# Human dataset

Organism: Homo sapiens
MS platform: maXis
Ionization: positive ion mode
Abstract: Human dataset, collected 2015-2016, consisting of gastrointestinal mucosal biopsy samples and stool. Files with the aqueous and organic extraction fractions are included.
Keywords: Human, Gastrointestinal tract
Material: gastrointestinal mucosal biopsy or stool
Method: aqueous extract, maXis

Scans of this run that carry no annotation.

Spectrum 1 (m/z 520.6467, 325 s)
407.1402[10]
375.8477[10]
325.1152[10]
295.2002[10]
265.1668[10]
256.0946[9]
239.0947[9]
221.1349[14]
177.1123[22]
175.0975[14]
155.0961[11]
146.0947[29]
144.0749[9]
142.0919[11]
133.0853[100]
124.0816[20]
120.0763[11]
117.0900[20]
111.0721[15]
105.0591[9]
102.0669[38]
87.0471[10]

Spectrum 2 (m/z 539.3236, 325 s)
525.2838[7]
481.2614[9]
437.2340[11]
393.2024[16]
349.1805[7]
221.1361[16]
188.1004[9]
177.1108[69]
175.0964[10]
168.1082[7]
166.0871[21]
159.1013[15]
155.0979[12]
146.0937[36]
144.0769[21]
134.0889[9]
133.0856[100]
131.0696[13]
124.0795[31]
117.0878[7]
111.0736[7]
102.0664[43]

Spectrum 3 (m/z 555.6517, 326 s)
525.2815[10]
375.1985[10]
287.1474[14]
277.0949[13]
221.1378[25]
218.0946[12]
210.1185[18]
199.0940[9]
196.0837[12]
188.1021[26]
178.1141[15]
177.1112[93]
166.0892[66]
160.0445[15]
147.0391[17]
146.0933[18]
144.0768[45]
138.0326[18]
133.0856[100]
124.0795[10]
102.0668[17]

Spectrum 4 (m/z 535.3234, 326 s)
239.1491[6]
221.1342[10]
199.1228[9]
178.1119[5]
177.1103[47]
175.0974[4]
159.1027[6]
155.0994[16]
152.0609[5]
147.0414[4]
146.0920[43]
135.0887[6]
134.0894[13]
133.0853[100]
131.0706[9]
130.0493[4]
124.0803[43]
117.0918[6]
115.0753[10]
110.0724[5]
103.0699[4]
102.0672[49]

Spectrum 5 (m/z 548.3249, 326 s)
525.2847[12]
481.2585[9]
437.2364[11]
393.2155[10]
349.1812[8]
309.1843[10]
221.1367[29]
219.1216[8]
210.1150[9]
188.1014[16]
178.1151[10]
177.1117[52]
175.0949[13]
168.1057[11]
166.0899[39]
152.0596[10]
146.0929[14]
144.0762[44]
137.0614[15]
133.0858[100]
124.0793[14]
102.0679[16]

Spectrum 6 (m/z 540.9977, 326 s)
525.2847[18]
482.2667[11]
481.2622[9]
437.2356[14]
349.1840[15]
331.1708[9]
329.1523[13]
221.1358[30]
199.0917[13]
177.1118[61]
175.0945[10]
168.1066[11]
155.1007[16]
146.0916[43]
144.0754[26]
134.0871[15]
133.0850[100]
131.0687[22]
124.0790[40]
120.0835[12]
118.0922[9]
102.0675[35]

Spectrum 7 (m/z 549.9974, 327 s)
459.2745[3]
327.1973[3]
305.1526[4]
265.1597[3]
221.1380[12]
178.1158[6]
177.1115[43]
175.0939[5]
168.1078[4]
166.0919[6]
159.1012[5]
155.0985[14]
152.0603[3]
146.0931[18]
144.0769[5]
134.0888[7]
133.0857[100]
131.0677[7]
124.0803[22]
117.0907[4]
111.0733[9]
102.0676[39]

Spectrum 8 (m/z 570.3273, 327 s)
507.2736[12]
481.2570[13]
437.2333[12]
375.1951[15]
331.1715[12]
254.1420[14]
221.1364[31]
210.1172[23]
204.0676[15]
196.0811[12]
188.1014[42]
182.0594[14]
178.1158[11]
177.1114[81]
174.0729[14]
166.0890[62]
160.0430[19]
155.0986[14]
144.0763[95]
133.0855[100]
124.0784[14]
102.0678[11]

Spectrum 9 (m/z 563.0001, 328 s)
525.2874[19]
481.2596[10]
435.2141[13]
375.1984[10]
232.1261[12]
221.1381[22]
199.1246[12]
196.0852[18]
188.1029[20]
178.1129[20]
177.1109[88]
174.0713[18]
168.1099[10]
166.0907[46]
155.0987[11]
152.0568[10]
146.0922[14]
144.0762[60]
134.0883[21]
133.0859[100]
124.0805[36]
102.0680[22]

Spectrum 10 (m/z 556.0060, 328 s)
525.2827[7]
437.2312[8]
393.2101[17]
349.1790[5]
309.1884[5]
221.1372[15]
199.1218[7]
178.1126[6]
177.1112[34]
175.0955[8]
168.1064[15]
164.0964[5]
159.0997[5]
155.1008[12]
146.0916[20]
144.0750[13]
134.0870[8]
133.0849[100]
131.0713[5]
124.0789[27]
111.0724[5]
102.0671[20]

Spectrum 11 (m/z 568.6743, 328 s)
375.1982[13]
347.1630[11]
287.1489[11]
277.0968[11]
254.1408[19]
233.0665[12]
232.1286[18]
221.1380[26]
210.1131[18]
196.0842[22]
188.1012[34]
182.0584[13]
177.1107[91]
175.0927[18]
166.0883[53]
160.0481[18]
151.0566[11]
144.0760[73]
133.0850[100]
124.0808[18]
122.0647[16]
102.0684[26]

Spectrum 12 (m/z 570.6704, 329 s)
481.2673[10]
479.2449[7]
437.2366[12]
393.2061[8]
331.1795[9]
265.1653[12]
221.1391[23]
199.0932[10]
188.1019[16]
178.1162[12]
177.1114[62]
175.0934[8]
168.1061[20]
166.0888[28]
155.0987[15]
146.0936[22]
144.0762[37]
133.0860[100]
131.0714[8]
124.0802[33]
111.0740[15]
102.0673[30]

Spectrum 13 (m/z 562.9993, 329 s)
283.1707[7]
221.1387[10]
219.1209[8]
199.1231[8]
189.7943[5]
188.1057[5]
177.1123[50]
175.0961[6]
168.1068[10]
166.0883[7]
155.0992[40]
146.0934[22]
144.0764[10]
143.1007[4]
134.0885[16]
133.0855[100]
131.0699[7]
124.0799[39]
117.0904[6]
113.0621[7]
111.0709[8]
102.0675[54]

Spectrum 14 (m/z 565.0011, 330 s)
563.3041[13]
473.8333[3]
265.1662[4]
221.1363[7]
199.1243[6]
178.1145[7]
177.1112[41]
175.0955[8]
168.1060[6]
159.1018[5]
155.0992[19]
146.0923[18]
144.0753[5]
134.0861[7]
133.0853[100]
131.0719[9]
124.0799[27]
117.0920[5]
115.0768[6]
113.0594[7]
111.0723[7]
102.0670[50]

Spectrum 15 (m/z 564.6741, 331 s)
517.3434[9]
375.2197[13]
316.8143[9]
295.1875[11]
271.1324[10]
218.1281[9]
177.1121[60]
171.1066[10]
169.1388[11]
155.0966[37]
152.0609[10]
146.0926[18]
144.0749[17]
134.0925[28]
133.1137[11]
133.0865[100]
131.0749[9]
124.0794[57]
120.0816[10]
113.0579[14]
111.0779[10]
102.0680[54]

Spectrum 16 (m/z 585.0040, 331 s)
569.3036[14]
567.2880[10]
558.0086[18]
481.2632[17]
349.1828[10]
243.1167[12]
232.1250[11]
221.1382[27]
190.1234[11]
188.1013[22]
178.1207[9]
177.1111[83]
175.0941[13]
168.1051[16]
166.0889[40]
155.1005[19]
146.0933[28]
144.0763[49]
133.0851[100]
124.0810[48]
113.0579[10]
102.0670[51]

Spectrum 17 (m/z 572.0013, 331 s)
560.5928[15]
525.2857[17]
437.2497[20]
393.2190[18]
331.1762[20]
258.1440[17]
221.1350[42]
190.1175[19]
184.0722[34]
184.0359[16]
183.1390[15]
177.1127[44]
165.0778[15]
159.1036[15]
149.0876[15]
146.0882[23]
144.0777[38]
143.1197[15]
133.0853[100]
124.0801[41]
102.0697[31]
72.9312[14]

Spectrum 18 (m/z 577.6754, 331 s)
221.1398[5]
219.1203[4]
218.0959[5]
203.1311[5]
199.1260[7]
177.1112[33]
175.0935[8]
168.1053[5]
166.0887[6]
161.0685[6]
159.0991[4]
155.0978[20]
146.0928[23]
144.0751[4]
134.0883[7]
133.0856[100]
129.1005[5]
124.0815[18]
117.0924[5]
113.0609[4]
111.0709[7]
102.0683[44]

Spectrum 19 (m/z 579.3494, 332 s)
429.1099[7]
265.1597[9]
248.8902[7]
229.1166[8]
221.1412[7]
192.0988[6]
188.0921[6]
177.1113[62]
175.0986[7]
172.0675[7]
155.0957[28]
146.0928[17]
144.0153[7]
139.0494[8]
136.0840[8]
134.0880[13]
133.0855[100]
132.0746[6]
131.0704[9]
124.0796[29]
117.0893[11]
102.0669[49]

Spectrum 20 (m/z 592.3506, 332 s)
393.2034[6]
331.1694[9]
315.1572[8]
221.1390[10]
210.1159[7]
199.1246[8]
196.0809[6]
188.1049[8]
178.1170[7]
177.1121[48]
175.0934[6]
168.1073[6]
166.0889[17]
161.0635[7]
155.0981[14]
146.0929[18]
144.0761[20]
133.0855[100]
131.0658[8]
124.0807[17]
115.0768[8]
102.0672[21]

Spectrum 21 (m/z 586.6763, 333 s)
558.0172[27]
535.2872[8]
476.0027[8]
437.2253[13]
331.9461[8]
307.9612[7]
287.1447[11]
265.1643[9]
261.1613[8]
241.1461[8]
221.1394[13]
219.1275[7]
204.0683[7]
188.1024[15]
177.1113[42]
166.0891[19]
146.0937[11]
144.0774[20]
133.0849[100]
129.1005[11]
124.0800[27]
102.0678[18]

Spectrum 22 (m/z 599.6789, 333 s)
523.2798[10]
481.2555[17]
437.2376[12]
393.2053[9]
349.1848[13]
287.1395[10]
221.1375[21]
210.1164[13]
188.1041[16]
178.1161[11]
177.1124[71]
175.0944[12]
166.0883[31]
155.0990[17]
146.0932[16]
144.0764[23]
134.0874[13]
133.0856[100]
131.0700[10]
124.0801[23]
117.0914[11]
102.0671[44]

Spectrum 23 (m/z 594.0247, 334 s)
450.8153[5]
437.2296[5]
349.1855[5]
211.1364[5]
178.1139[6]
177.1112[41]
168.1084[9]
159.0975[6]
155.0979[18]
146.0937[28]
144.0756[8]
142.0930[7]
134.0868[9]
133.0849[100]
131.0693[6]
129.1080[8]
124.0801[47]
120.0835[7]
117.0913[5]
111.0722[7]
103.0699[5]
102.0675[34]

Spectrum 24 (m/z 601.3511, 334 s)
481.2569[11]
349.1812[10]
265.1656[10]
259.1552[7]
221.1394[11]
215.1267[13]
199.1256[10]
199.0957[8]
193.1194[7]
178.1143[10]
177.1115[34]
168.1054[11]
166.0888[20]
155.0971[14]
146.0922[23]
144.0751[35]
133.0850[100]
124.0800[30]
117.0895[15]
115.0747[9]
102.0670[46]
95.0628[7]

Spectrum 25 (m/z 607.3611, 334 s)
517.9585[8]
434.7502[7]
356.2260[7]
265.1645[9]
221.1396[16]
210.1160[15]
199.1349[7]
188.1010[32]
178.1134[9]
177.1107[58]
175.0910[7]
168.1048[11]
166.0894[22]
157.0898[7]
155.0989[12]
146.0935[31]
144.0761[36]
135.0992[10]
134.0911[16]
133.0860[100]
124.0807[19]
102.0670[16]

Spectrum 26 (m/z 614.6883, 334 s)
569.3101[15]
437.2312[13]
419.2358[14]
331.1815[14]
232.1310[14]
221.1384[34]
218.0938[13]
210.1159[15]
199.0916[12]
188.1008[20]
177.1111[75]
175.0943[11]
168.1066[13]
166.0896[42]
155.0970[13]
146.0932[24]
144.0764[41]
134.0908[12]
133.0861[100]
131.0680[11]
124.0805[14]
102.0691[36]

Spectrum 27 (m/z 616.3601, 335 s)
613.3423[15]
569.3216[14]
558.0109[19]
539.9999[14]
313.2140[15]
303.1389[15]
248.1681[16]
221.1341[40]
188.0991[18]
177.1100[72]
175.0926[35]
168.1073[21]
166.0864[44]
159.0910[32]
155.1008[22]
146.0938[35]
144.0766[16]
133.0867[100]
130.0854[17]
124.0793[39]
120.0808[16]
102.0668[57]

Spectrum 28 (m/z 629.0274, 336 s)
525.2783[10]
446.2520[10]
437.2261[15]
256.0975[11]
254.1431[10]
221.1372[20]
204.0738[13]
199.1223[10]
199.0903[13]
188.0999[14]
177.1116[100]
166.0895[32]
159.0903[10]
155.0971[29]
152.0632[17]
146.0945[11]
144.0782[45]
134.0875[11]
133.0842[76]
131.0723[12]
124.0811[17]
102.0695[20]

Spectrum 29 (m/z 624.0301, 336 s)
622.0287[100]
558.0145[4]
540.0045[12]
477.9881[5]
475.9918[3]
455.9853[3]
415.9702[2]
393.9691[3]

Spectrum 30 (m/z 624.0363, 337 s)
622.0287[100]
558.0142[4]
540.0043[13]
477.9868[5]
475.9918[3]
455.9860[3]
413.9749[2]
393.9688[3]

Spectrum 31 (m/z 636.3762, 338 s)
510.2867[12]
393.2131[13]
349.1820[18]
331.1639[15]
221.1371[14]
218.9331[13]
210.1145[21]
207.1177[13]
201.1256[18]
188.1043[34]
177.1113[69]
175.0938[17]
168.1118[13]
166.0883[25]
149.0874[12]
146.0934[28]
144.0774[47]
133.0855[100]
129.0988[17]
124.0802[34]
120.0798[20]
102.0659[27]

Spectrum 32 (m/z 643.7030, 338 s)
639.9745[21]
602.0181[29]
549.0139[17]
309.2354[18]
305.1592[19]
248.1949[18]
242.1237[17]
233.1385[16]
221.1357[49]
199.1258[16]
188.0995[20]
177.1120[100]
166.0882[46]
155.0975[78]
146.0923[48]
144.0770[38]
133.0860[84]
130.0582[16]
129.1011[34]
124.0785[41]
117.0382[18]
102.0666[29]

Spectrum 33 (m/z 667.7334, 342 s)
651.4114[5]
623.0282[30]
622.0274[100]
558.0134[6]
540.0128[8]
512.2484[5]
477.9800[9]
455.9881[8]
415.9682[7]
283.1638[4]
221.1357[10]
209.1396[6]
206.8319[4]
188.0968[5]
178.1167[6]
177.1131[14]
168.1064[4]
134.0856[8]
133.0856[20]
120.0810[5]
110.0724[5]
102.0663[18]

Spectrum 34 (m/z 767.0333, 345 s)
371.1494[24]
318.1651[64]
300.1553[24]
283.1637[20]
258.1120[23]
253.1203[21]
244.1258[20]
235.1053[23]
221.1116[31]
209.1017[71]
207.1086[22]
199.1063[38]
192.0755[40]
187.1448[32]
185.1609[31]
185.0967[21]
167.0880[22]
166.0574[25]
137.0770[23]
136.0746[29]
129.1041[36]
120.0787[100]

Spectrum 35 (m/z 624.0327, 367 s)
624.0327[2]
622.0294[100]
558.0146[4]
540.0049[12]
477.9882[4]
475.9915[3]
455.9862[3]
415.9703[2]
393.9697[3]
331.9525[2]

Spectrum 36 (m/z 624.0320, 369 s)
624.0330[2]
622.0293[100]
558.0155[4]
540.0045[11]
477.9880[5]
475.9910[3]
455.9846[3]
393.9692[3]

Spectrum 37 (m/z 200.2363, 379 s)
200.2370[100]
183.0260[7]
177.0757[5]
172.2030[4]
158.9639[7]
157.9955[6]
155.0610[6]
153.0306[10]
152.9026[9]
151.0233[9]
149.9772[8]
142.9771[4]
141.9347[13]
133.9728[5]
129.0651[6]
128.9499[5]
128.0599[4]
121.1335[4]
121.0745[5]
115.0726[8]
53.9278[6]

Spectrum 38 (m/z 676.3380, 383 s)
542.2269[19]
532.2858[24]
413.1828[21]
364.1503[32]
344.1612[57]
300.1363[19]
276.1331[19]
246.0967[28]
245.0944[97]
242.1843[23]
231.1149[18]
217.0820[41]
205.0970[71]
203.1199[36]
200.1017[20]
189.0747[18]
188.0700[100]
159.0913[26]
146.0579[20]
129.1012[61]
120.0809[24]
104.0523[76]

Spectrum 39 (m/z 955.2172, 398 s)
741.3649[25]
574.3057[27]
427.2093[23]
344.1676[32]
260.0896[28]
245.0947[54]
244.0951[33]
243.1366[26]
233.1638[24]
216.0963[38]
215.1419[32]
213.0859[25]
207.1135[23]
201.1237[35]
173.1260[26]
159.0908[64]
136.0749[33]
130.0649[24]
129.1023[78]
120.0799[100]
110.0715[24]
104.0524[28]

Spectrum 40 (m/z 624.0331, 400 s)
622.0291[100]
558.0159[4]
540.0049[12]
477.9882[5]
475.9928[3]
455.9859[3]
413.9760[2]
393.9696[3]
331.9519[2]

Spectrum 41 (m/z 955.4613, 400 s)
824.4997[35]
824.0097[37]
716.4460[32]
711.3356[25]
659.8812[28]
630.4103[33]
505.2667[32]
468.2491[26]
398.2018[30]
356.1726[27]
284.1582[39]
270.1483[25]
244.0936[29]
216.1013[26]
213.0826[27]
187.0733[28]
159.0921[25]
157.0965[27]
152.0561[40]
136.0775[67]
129.1033[58]
120.0804[100]

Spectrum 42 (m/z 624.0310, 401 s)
624.0320[2]
622.0295[100]
558.0148[4]
540.0052[13]
477.9885[5]
475.9932[3]
455.9854[3]
415.9709[2]
393.9698[3]

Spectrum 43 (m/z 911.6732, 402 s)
792.4269[29]
736.0986[37]
716.4385[31]
372.2210[29]
283.1399[32]
272.1241[30]
244.1327[40]
242.1120[32]
224.0966[30]
217.1328[32]
201.1235[33]
195.0739[32]
186.1246[38]
173.1283[31]
169.1338[29]
169.0985[29]
166.0580[29]
159.0879[39]
155.0809[37]
136.0754[61]
129.1011[100]
120.0803[84]

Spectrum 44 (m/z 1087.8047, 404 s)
1048.1060[41]
997.0659[58]
889.5258[38]
840.3950[45]
824.5168[37]
824.0159[51]
823.5047[45]
773.4824[47]
716.4462[50]
630.4212[43]
469.2321[36]
364.1535[55]
277.1170[39]
273.1517[38]
259.1057[80]
225.1174[37]
186.1262[42]
173.1224[48]
136.0763[36]
129.1016[94]
121.0841[36]
120.0811[100]

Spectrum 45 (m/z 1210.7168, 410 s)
1160.7306[26]
864.2648[29]
656.5858[31]
651.3203[24]
622.0228[27]
428.2090[25]
284.1220[49]
249.1560[24]
226.1536[40]
221.1359[25]
219.1112[38]
203.0997[34]
189.1230[39]
184.1006[24]
171.1483[26]
169.0958[24]
143.1174[33]
138.0542[29]
132.0792[34]
129.1021[54]
120.0801[100]
93.0426[29]

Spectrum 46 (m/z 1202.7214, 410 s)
807.4089[25]
696.3493[29]
631.8104[32]
471.7545[26]
359.1848[27]
357.1425[36]
284.1269[61]
246.1048[24]
245.0712[38]
244.0903[25]
226.1589[24]
226.1191[34]
200.1039[30]
199.1041[27]
191.1173[26]
189.1204[24]
184.0764[25]
159.0899[24]
157.1017[27]
129.1012[49]
120.0797[100]
110.0698[33]

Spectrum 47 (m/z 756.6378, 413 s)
635.3567[22]
601.3058[24]
593.3170[23]
456.2253[32]
265.1597[28]
258.1409[28]
245.1306[26]
227.0782[32]
217.1364[28]
213.1575[23]
186.1221[28]
185.1622[26]
185.0926[26]
169.1317[28]
159.0892[22]
141.0991[22]
136.0758[38]
129.1012[100]
120.0801[81]
115.0844[26]
110.0723[89]
102.0539[26]

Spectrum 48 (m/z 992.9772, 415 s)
707.2983[51]
662.3492[30]
651.2995[36]
560.2327[68]
542.2284[46]
538.7828[30]
505.2353[28]
504.2299[37]
433.1945[28]
431.1920[35]
413.1824[32]
391.1458[43]
356.1146[28]
344.1647[100]
262.1028[42]
244.0930[31]
243.1342[42]
226.0823[33]
171.1108[28]
159.0915[97]
136.0767[29]
120.0824[84]

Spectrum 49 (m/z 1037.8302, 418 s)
1037.8322[85]
820.3903[23]
560.2279[36]
475.2904[21]
458.2708[17]
413.1809[23]
347.2254[25]
344.1623[58]
246.1808[24]
245.0949[100]
244.0844[18]
217.1010[37]
212.1007[20]
203.1216[30]
171.1526[18]
159.0914[26]
147.1124[32]
136.0751[23]
129.1022[35]
120.0783[36]
110.0734[19]
104.0527[48]

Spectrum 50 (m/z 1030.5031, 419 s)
866.4631[22]
737.4141[27]
707.3087[33]
574.3570[30]
560.2336[22]
542.2255[35]
475.2859[53]
357.1720[22]
347.2266[63]
344.1607[44]
261.1585[22]
246.1808[28]
245.0942[71]
244.0907[25]
243.1324[27]
212.1030[23]
159.0921[100]
147.1124[34]
130.0644[27]
129.1024[23]
120.0803[86]
104.0518[42]

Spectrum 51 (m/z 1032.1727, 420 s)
994.5247[31]
737.4157[36]
667.8415[29]
622.0237[31]
560.2328[53]
542.2211[30]
475.2854[62]
458.2659[35]
413.1827[30]
374.1313[29]
344.1939[31]
344.1606[38]
245.0942[64]
244.0924[31]
216.0952[28]
215.1401[29]
199.0687[29]
159.0905[66]
136.0757[42]
129.1010[37]
120.0805[100]
110.0728[30]

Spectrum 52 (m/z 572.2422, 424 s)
478.8224[10]
341.0580[15]
340.0557[15]
339.0551[94]
322.0254[13]
274.1013[24]
264.0251[27]
256.0896[13]
243.0440[33]
212.0154[10]
211.0129[14]
210.0106[100]
200.0800[11]
199.0694[38]
181.0603[10]
177.0305[10]
173.0929[23]
146.0659[11]
145.0603[84]
139.1104[10]
130.0493[21]
106.9859[18]

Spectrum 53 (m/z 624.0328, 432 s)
622.0291[100]
558.0162[4]
540.0053[12]
477.9883[5]
475.9921[3]
455.9851[3]
415.9705[2]
393.9698[3]

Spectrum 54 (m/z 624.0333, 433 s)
624.0319[2]
622.0295[100]
558.0153[5]
540.0054[13]
477.9879[5]
475.9928[3]
455.9858[3]
413.9766[2]
393.9700[4]

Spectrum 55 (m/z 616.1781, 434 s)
616.1747[100]
614.1820[14]
598.1613[3]
581.0851[3]
559.1662[3]
558.1605[12]
557.1616[38]
556.1654[6]
555.1658[4]
540.0139[5]
498.1496[6]
459.2406[3]
363.1931[3]
339.2216[4]
301.0761[3]
253.1544[3]
204.9781[3]
201.1288[3]
188.0049[3]
183.1741[3]
166.1100[3]
165.0919[3]

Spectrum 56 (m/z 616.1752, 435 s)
616.1750[100]
614.1812[8]
560.1775[1]
559.1656[3]
558.1642[12]
558.0141[1]
557.2651[1]
557.1611[41]
556.1637[2]
555.1655[2]
544.1466[1]
543.1476[2]
498.1468[6]
476.0038[1]

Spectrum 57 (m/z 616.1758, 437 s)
616.1758[100]
614.1790[7]
559.1687[3]
558.1648[13]
557.1625[39]
556.1688[1]
555.1652[3]
544.1489[1]
543.1476[1]
499.1497[2]
498.1472[4]

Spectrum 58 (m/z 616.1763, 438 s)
616.1760[100]
614.1786[5]
559.1680[3]
558.1654[15]
557.1625[41]
556.1690[1]
555.1678[3]
543.1456[1]
499.1533[1]
498.1485[3]

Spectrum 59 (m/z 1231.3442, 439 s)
1231.3403[41]
1162.1399[9]
668.2869[10]
617.1718[36]
616.1705[90]
615.2470[11]
615.1678[100]
613.1689[22]
597.1602[13]
579.1516[10]
572.1724[12]
571.1778[21]
555.1506[9]
502.7765[9]
498.1544[20]
226.1284[10]
204.0827[12]
169.1570[9]
159.0930[18]
138.0546[12]
136.0746[20]
120.0819[20]

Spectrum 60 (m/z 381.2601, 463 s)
381.2600[100]
351.1346[7]
316.2237[7]
307.9891[7]
292.9265[6]
289.9945[13]
288.9326[6]
285.0333[7]
247.1228[7]
244.0811[6]
225.0548[7]
173.0749[16]
173.0157[6]
171.0624[74]
160.9247[6]
159.0040[6]
152.9470[6]
152.8880[6]
152.1467[6]
133.9682[7]
123.9943[6]
119.0945[7]
